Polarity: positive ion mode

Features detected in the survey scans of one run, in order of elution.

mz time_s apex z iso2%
722.736 1024 2.3e1 - -
543.463 1024 1.9e1 - -
853.464 1024 4.7e1 1 -
619.586 1024 4.7e1 - -
524.522 1024 4.4e1 - -
645.615 1024 4.2e1 - -
487.373 1024 3.3e1 - -
928.578 1024 2.8e1 - -
730.723 1024 2.6e1 - -
485.383 1024 1.8e1 - -
533.378 1024 1.8e1 - -
414.274 1024 1.5e1 - -
603.566 1025 4.5e1 - -
547.503 1025 3.0e1 - -
506.480 1025 2.4e1 - -
531.391 1025 2.1e1 - -
518.458 1025 2.1e1 - -
527.550 1025 1.7e1 - -
335.284 1025 1.7e1 - -
593.577 1025 4.8e1 - -
540.559 1025 4.5e1 - -
651.661 1025 3.9e1 - -
534.505 1025 3.7e1 - -
508.479 1025 2.8e1 - -
103.961 1025 2.2e1 - -
557.487 1025 2.2e1 - -
748.743 1025 2.0e1 - -
494.481 1025 2.0e1 - -
498.399 1025 1.5e1 - -
795.577 1025 1.3e1 - -
601.545 1026 3.6e1 - -
535.504 1026 3.6e1 - -
570.614 1026 2.6e1 - -
526.444 1026 2.4e1 - -
473.353 1026 2.0e1 - -
625.649 1026 3.4e1 - -
556.587 1026 3.0e1 - -
655.610 1026 2.9e1 - -
720.745 1026 2.8e1 - -
671.623 1026 2.1e1 - -
605.591 1027 4.1e1 - -
536.517 1027 3.9e1 - -
573.513 1027 3.3e1 - -
704.718 1027 3.2e1 - -
313.238 1027 3.2e1 - -
537.525 1027 3.2e1 - -
385.305 1027 3.1e1 - -
484.392 1027 2.4e1 - -
380.348 1027 1.5e1 - -
637.652 1027 3.6e1 - -
684.636 1027 3.3e1 - -
529.428 1027 2.2e1 - -
732.743 1027 2.1e1 - -
547.386 1027 2.0e1 - -
542.564 1027 1.9e1 - -
642.597 1028 4.3e1 - -
429.325 1028 3.4e1 - -
575.535 1028 3.3e1 - -
512.520 1028 3.0e1 - -
415.309 1028 2.4e1 - -
129.991 1028 2.0e1 - -
102.093 1028 2.0e1 - -
651.675 1028 3.8e1 - -
737.562 1028 3.4e1 - -
801.568 1028 3.1e1 - -
561.512 1028 2.8e1 - -
533.484 1028 2.7e1 - -
406.335 1028 2.2e1 - -
514.534 1028 1.7e1 - -
561.405 1028 1.2e1 - -
358.276 1028 1.1e1 - -
614.552 1029 4.4e1 - -
749.532 1029 3.1e1 - -
525.528 1029 2.5e1 - -
687.665 1029 2.1e1 - -
516.462 1029 1.8e1 - -
706.513 1029 3.9e1 - -
682.653 1029 2.8e1 - -
722.512 1029 2.7e1 - -
102.133 1029 2.6e1 - -
774.575 1029 2.3e1 - -
712.680 1029 2.3e1 - -
1357.973 1029 1.9e1 - -
733.673 1029 1.6e1 - -
124.093 1029 1.6e1 - -
420.334 1029 1.5e1 - -
105.959 1029 1.1e1 - -
510.506 1030 4.1e1 - -
645.606 1030 3.7e1 - -
1347.905 1030 3.2e1 1 -
705.699 1030 2.5e1 - -
509.478 1030 2.3e1 - -
593.591 1030 4.9e1 - -
401.296 1030 4.7e1 - -
702.416 1030 3.3e1 1 -
570.606 1030 3.3e1 - -
707.510 1030 3.2e1 - -
556.579 1030 3.2e1 - -
526.537 1031 4.6e1 - -
445.325 1031 3.9e1 - -
675.671 1031 2.8e1 - -
504.461 1031 2.1e1 - -
893.486 1031 2.0e1 - -
111.022 1031 1.2e1 - -
579.566 1031 4.5e1 - -
631.595 1031 4.0e1 - -
534.501 1031 3.6e1 - -
615.569 1031 3.4e1 - -
443.337 1032 4.2e1 - -
512.524 1032 3.8e1 - -
487.379 1032 3.6e1 - -
571.477 1032 2.7e1 - -
790.605 1032 2.2e1 - -
658.526 1032 1.6e1 - -
399.312 1032 4.5e1 - -
339.350 1032 3.9e1 - -
598.626 1032 2.8e1 - -
391.296 1032 2.7e1 - -
521.486 1032 2.6e1 - -
506.469 1032 2.3e1 - -
802.602 1032 1.4e1 - -
533.373 1032 1.3e1 - -
536.528 1033 4.5e1 - -
575.537 1033 4.3e1 - -
666.691 1033 4.1e1 - -
647.638 1033 3.9e1 - -
686.669 1033 3.8e1 - -
684.213 1033 3.5e1 - -
519.464 1033 2.7e1 - -
478.434 1033 1.7e1 - -
574.536 1034 4.4e1 - -
551.533 1034 3.9e1 - -
575.527 1034 3.7e1 - -
406.334 1034 3.0e1 - -
421.338 1034 2.9e1 - -
523.504 1034 2.8e1 - -
559.508 1034 2.7e1 - -
555.583 1034 2.5e1 - -
625.540 1034 2.1e1 - -
452.405 1034 1.9e1 - -
627.560 1034 2.9e1 - -
528.421 1034 2.3e1 - -
273.180 1034 2.0e1 - -
622.435 1034 1.2e1 - -
546.503 1035 3.8e1 - -
429.329 1035 3.5e1 - -
507.467 1035 2.3e1 - -
493.453 1035 1.6e1 - -
706.510 1035 1.5e1 - -
733.739 1035 1.3e1 - -
621.616 1035 4.8e1 - -
589.553 1035 4.3e1 - -
601.547 1035 3.3e1 - -
744.708 1035 2.5e1 - -
112.089 1035 2.4e1 - -
527.439 1035 1.6e1 - -
261.136 1035 1.5e1 - -
483.404 1035 1.4e1 - -
182.196 1036 4.9e1 - -
619.607 1036 4.8e1 - -
628.578 1036 4.3e1 - -
587.524 1036 3.7e1 - -
698.230 1036 2.0e1 - -
495.471 1036 1.9e1 - -
394.351 1036 1.8e1 - -
158.972 1036 1.4e1 - -
893.498 1036 1.3e1 - -
565.550 1036 4.6e1 - -
692.704 1036 4.3e1 - -
615.560 1036 4.1e1 - -
629.577 1036 3.8e1 - -
441.314 1036 3.6e1 - -
685.651 1036 3.0e1 - -
677.691 1036 2.3e1 - -
158.966 1036 1.5e1 - -
644.623 1037 4.8e1 - -
551.539 1037 4.0e1 - -
643.605 1037 3.8e1 - -
508.489 1037 3.4e1 - -
586.529 1037 3.2e1 - -
718.711 1037 2.9e1 - -
729.703 1037 2.2e1 - -
357.266 1037 4.6e1 - -
520.479 1037 2.8e1 - -
454.431 1037 1.7e1 - -
690.696 1038 4.4e1 1 -
574.531 1038 4.2e1 - -
623.639 1038 4.2e1 - -
584.515 1038 3.0e1 - -
506.476 1038 2.4e1 - -
489.344 1038 2.2e1 - -
533.486 1038 2.1e1 - -
577.549 1038 4.2e1 - -
560.516 1038 4.1e1 - -
647.629 1038 4.0e1 - -
313.242 1038 3.6e1 - -
549.520 1038 3.4e1 - -
385.303 1038 3.3e1 - -
696.677 1038 3.2e1 - -
570.477 1038 3.0e1 - -
